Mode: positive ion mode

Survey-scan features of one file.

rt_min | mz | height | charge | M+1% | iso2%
2.99 | 112.958 | 1.3e1 | - | - | -
3.00 | 115.963 | 1.4e1 | - | - | -
3.02 | 145.931 | 1.5e1 | - | - | -
3.03 | 117.931 | 7.0e0 | - | - | -
3.04 | 112.019 | 1.4e1 | - | - | -
3.04 | 213.158 | 9.1e0 | - | - | -
3.05 | 141.960 | 5.5e1 | - | - | -
3.06 | 501.123 | 4.7e1 | - | - | -
3.06 | 117.935 | 9.1e0 | - | - | -
3.09 | 231.173 | 3.6e1 | - | - | -
3.09 | 197.997 | 1.2e1 | - | - | -
3.10 | 229.153 | 3.7e1 | - | - | -
3.10 | 110.019 | 7.1e0 | - | - | -
3.11 | 114.970 | 1.2e1 | - | - | -
3.12 | 186.959 | 2.4e1 | - | - | -
3.13 | 159.961 | 1.0e1 | - | - | -
3.14 | 102.090 | 1.9e1 | - | - | -
3.15 | 111.022 | 2.8e1 | - | - | -
3.16 | 100.508 | 1.1e1 | - | - | -
3.17 | 154.998 | 1.3e1 | - | - | -
3.17 | 139.984 | 6.4e0 | - | - | -
3.19 | 156.971 | 8.1e0 | - | - | -
3.20 | 186.959 | 2.5e1 | - | - | -
3.20 | 190.074 | 1.3e1 | - | - | -
3.20 | 126.957 | 7.3e0 | - | - | -
3.20 | 146.062 | 3.8e1 | - | - | -
3.22 | 113.966 | 6.0e1 | - | - | -
3.22 | 420.146 | 1.6e1 | - | - | -
3.24 | 165.063 | 1.2e1 | - | - | -
3.24 | 166.089 | 1.2e1 | - | - | -
3.24 | 295.178 | 9.5e0 | - | - | -
3.24 | 130.003 | 7.1e0 | - | - | -
3.26 | 111.984 | 1.1e1 | - | - | -
3.27 | 111.021 | 1.9e1 | - | - | -
3.27 | 145.930 | 1.0e1 | - | - | -
3.27 | 117.932 | 7.1e0 | - | - | -
3.32 | 130.968 | 4.4e1 | - | - | -
3.32 | 110.017 | 9.1e0 | - | - | -
3.34 | 261.144 | 3.4e1 | - | - | -
3.35 | 265.156 | 2.1e1 | - | - | -
